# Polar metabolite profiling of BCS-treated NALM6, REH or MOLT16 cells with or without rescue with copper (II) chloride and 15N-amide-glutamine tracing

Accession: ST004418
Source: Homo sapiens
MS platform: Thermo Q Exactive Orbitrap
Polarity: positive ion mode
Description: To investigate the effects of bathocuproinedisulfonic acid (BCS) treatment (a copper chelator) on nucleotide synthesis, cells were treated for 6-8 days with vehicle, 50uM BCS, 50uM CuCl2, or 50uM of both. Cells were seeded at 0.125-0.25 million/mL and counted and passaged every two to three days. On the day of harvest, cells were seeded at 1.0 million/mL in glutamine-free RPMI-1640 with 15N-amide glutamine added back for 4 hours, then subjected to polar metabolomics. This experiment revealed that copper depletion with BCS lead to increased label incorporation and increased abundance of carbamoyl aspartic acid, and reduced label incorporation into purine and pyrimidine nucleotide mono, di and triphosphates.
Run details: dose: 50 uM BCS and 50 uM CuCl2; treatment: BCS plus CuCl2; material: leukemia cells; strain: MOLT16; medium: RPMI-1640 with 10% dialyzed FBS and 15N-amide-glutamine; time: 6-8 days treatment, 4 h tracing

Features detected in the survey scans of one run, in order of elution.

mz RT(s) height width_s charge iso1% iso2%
190.109 301 4.9e5 6 - - -
134.071 301 4.9e5 7 - - -
142.098 301 4.9e5 7 - - -
209.103 301 4.8e5 9 - - -
205.109 301 4.7e5 10 - - -
141.077 301 4.6e5 9 - - -
123.067 301 4.6e5 9 - - -
168.077 301 4.6e5 12 - - -
153.077 301 4.6e5 14 - - -
182.093 301 4.5e5 14 - - -
139.087 301 4.5e5 6 - - -
232.119 301 4.5e5 13 - - -
202.108 301 4.5e5 10 - - -
195.088 301 4.4e5 9 - - -
379.971 301 4.4e5 88 - - -
234.134 301 4.4e5 9 - - -
208.119 301 4.4e5 9 - - -
207.124 301 4.3e5 13 - - -
196.108 301 4.2e5 12 - - -
240.069 301 4.1e5 6 - - -
178.098 301 3.9e5 7 - - -
145.097 301 3.8e5 7 - - -
142.061 301 3.7e5 12 - - -
188.093 301 3.6e5 10 - - -
115.087 301 3.6e5 14 - - -
164.093 301 3.6e5 14 - - -
233.113 301 3.3e5 9 - - -
185.103 301 3.1e5 14 - - -
245.113 301 2.9e5 6 - - -
162.103 301 2.9e5 13 - - -
144.113 301 2.9e5 14 - - -
221.115 301 2.8e5 9 - - -
171.088 301 2.8e5 12 - - -
187.098 301 2.8e5 7 - - -
217.108 301 2.8e5 13 - - -
189.114 301 2.8e5 14 - - -
194.093 301 2.7e5 14 - - -
161.082 301 2.6e5 19 - - -
179.082 301 2.5e5 20 - - -
177.077 301 2.4e5 26 - - -
181.061 301 2.3e5 36 - - -
173.038 301 2.2e5 16 - - -
479.032 301 2.2e5 13 - - -
135.055 301 2.2e5 14 - - -
124.051 301 2.2e5 16 - - -
216.087 301 2.1e5 30 - - -
610.980 301 1.9e5 10 - - -
156.012 301 1.9e5 14 - - -
398.010 301 1.9e5 42 - - -
202.017 301 1.8e5 23 - - -
212.103 301 1.6e5 35 - - -
127.098 301 1.6e5 12 - - -
169.061 301 1.6e5 61 - - -
474.010 301 1.6e5 9 - - -
352.016 301 1.3e5 45 - - -
368.008 301 1.3e5 10 - - -
273.119 301 1.1e5 29 - - -
187.072 303 2.7e5 25 - - -
190.071 303 9.8e4 10 - - -
103.039 304 1.3e5 33 - - -
317.096 304 1.0e5 30 - - -
243.060 306 4.0e5 52 - - -
150.001 306 1.3e5 93 - - -
187.080 306 1.1e5 29 - - -
248.076 306 1.1e5 41 - - -
102.066 307 6.2e5 12 - - -
117.066 307 4.7e5 10 - - -
181.109 307 4.0e5 9 - - -
200.002 307 4.0e5 16 - - -
89.071 307 3.1e5 14 - - -
87.055 307 3.0e5 19 - - -
114.066 307 2.8e5 17 - - -
145.097 307 2.8e5 12 - - -
182.045 307 2.1e5 33 - - -
84.056 307 1.8e5 20 - - -
99.075 307 1.5e5 17 - - -
124.039 307 1.4e5 29 - - -
273.108 307 1.1e5 22 - - -
199.072 307 9.9e4 41 - - -
274.103 307 8.4e4 17 - - -
481.048 308 4.5e5 12 - - -
158.064 308 1.2e5 46 - - -
166.050 308 1.1e5 38 - - -
200.056 308 9.3e4 25 - - -
768.548 308 8.3e4 12 - - -
378.074 310 1.0e5 25 - - -
225.069 311 7.4e5 10 - - -
294.053 311 6.3e5 10 - - -
267.042 311 4.5e5 14 - - -
209.092 311 3.6e5 13 - - -
167.154 311 2.1e5 20 - - -
308.069 311 1.7e5 23 - - -
128.071 311 1.3e5 19 - - -
227.085 311 1.0e5 14 - - -
150.128 313 1.3e5 142 - - -
209.056 313 9.1e4 10 - - -
416.013 314 4.7e5 12 - - -
90.219 314 2.0e5 64 - - -
284.294 316 8.1e4 12 - - -
233.085 317 8.1e4 16 - - -
174.040 317 8.0e4 16 - - -
73.076 323 7.2e5 6 - - -
97.076 323 7.1e5 6 - - -
151.098 323 6.9e5 6 - - -
136.087 323 6.3e5 6 - - -
184.007 323 5.8e5 61 - - -
294.053 323 5.1e5 6 - - -
155.093 323 5.0e5 6 - - -
126.066 323 4.8e5 6 - - -
200.002 323 4.7e5 9 - - -
413.967 323 4.7e5 87 - - -
152.082 323 4.6e5 6 - - -
257.039 323 4.5e5 7 - - -
110.071 323 4.1e5 7 - - -
117.066 323 4.1e5 7 - - -
382.999 323 3.5e5 12 - - -
282.053 323 3.2e5 7 - - -
791.963 323 3.2e5 9 - - -
169.109 323 3.0e5 6 - - -
459.974 323 2.8e5 10 - - -
320.022 323 2.1e5 10 - - -
315.118 323 1.6e5 112 - - -
732.999 323 1.6e5 13 - - -
304.050 323 1.2e5 36 - - -
477.950 323 1.2e5 22 - - -
112.059 323 1.1e5 14 - - -
452.021 323 1.1e5 19 - - -
169.015 323 1.1e5 36 - - -
130.069 323 1.1e5 12 - - -
321.015 323 1.1e5 7 - - -
257.022 323 1.0e5 9 - - -
243.023 323 9.3e4 29 - - -
226.017 323 8.4e4 16 - - -
241.154 323 8.3e4 14 - - -
245.193 323 8.2e4 6 - - -
241.081 323 8.1e4 14 - - -
348.993 324 2.2e5 90 - - -
455.032 324 1.7e5 22 - - -
132.096 324 1.6e5 45 - - -
132.107 324 1.6e5 9 - - -
99.079 324 1.3e5 17 - - -
286.103 324 9.2e4 12 - - -
417.996 327 2.6e5 67 - - -
247.092 329 4.6e5 38 - - -
102.091 329 9.9e4 149 - - -
133.099 329 9.2e4 20 - - -
211.071 330 6.3e5 30 - - -
122.071 330 5.0e5 7 - - -
130.159 330 4.5e5 20 - - -
810.005 330 3.3e5 71 - - -
124.051 330 1.3e5 12 - - -
436.932 330 1.2e5 25 - - -
407.000 330 9.0e4 17 - - -
140.082 332 8.2e5 7 - - -
137.082 332 5.9e5 9 - - -
154.098 332 4.7e5 6 - - -
136.087 332 4.6e5 9 - - -
179.093 332 4.5e5 7 - - -
170.093 332 3.6e5 9 - - -
165.114 332 3.4e5 6 - - -
155.093 332 3.4e5 9 - - -
167.093 332 3.2e5 7 - - -
138.066 332 3.2e5 9 - - -
152.082 332 3.0e5 10 - - -
175.098 332 2.9e5 7 - - -
165.077 332 2.8e5 7 - - -
149.082 332 2.7e5 9 - - -
181.109 332 2.6e5 9 - - -
193.109 332 2.6e5 10 - - -
127.087 332 2.4e5 7 - - -
148.087 332 2.3e5 13 - - -
161.082 332 2.3e5 13 - - -
123.067 332 2.2e5 4 - - -
234.134 332 1.8e5 20 - - -
188.056 332 1.7e5 28 - - -
183.124 332 1.7e5 17 - - -
191.093 332 1.7e5 7 - - -
415.971 332 1.4e5 33 - - -
178.098 332 1.3e5 6 - - -
177.077 332 1.3e5 7 - - -
224.114 332 1.2e5 10 - - -
178.159 332 1.1e5 52 - - -
236.114 332 1.1e5 14 - - -
196.120 332 1.1e5 10 - - -
173.082 332 1.1e5 14 - - -
266.087 332 8.9e4 41 - - -
414.227 332 8.8e4 13 - - -
284.294 332 8.5e4 12 - - -
312.114 332 8.1e4 23 - - -
229.081 333 2.2e5 49 - - -
267.097 333 1.2e5 33 - - -
350.985 336 1.4e5 20 - - -
90.108 337 5.3e5 68 - - -
103.500 337 2.7e5 87 - - -
380.963 337 2.6e5 68 - - -
90.220 337 1.2e5 36 - - -
103.956 339 1.2e5 80 - - -
667.009 339 1.1e5 23 - - -
321.015 340 8.5e4 17 - - -
116.071 340 8.3e4 14 - - -
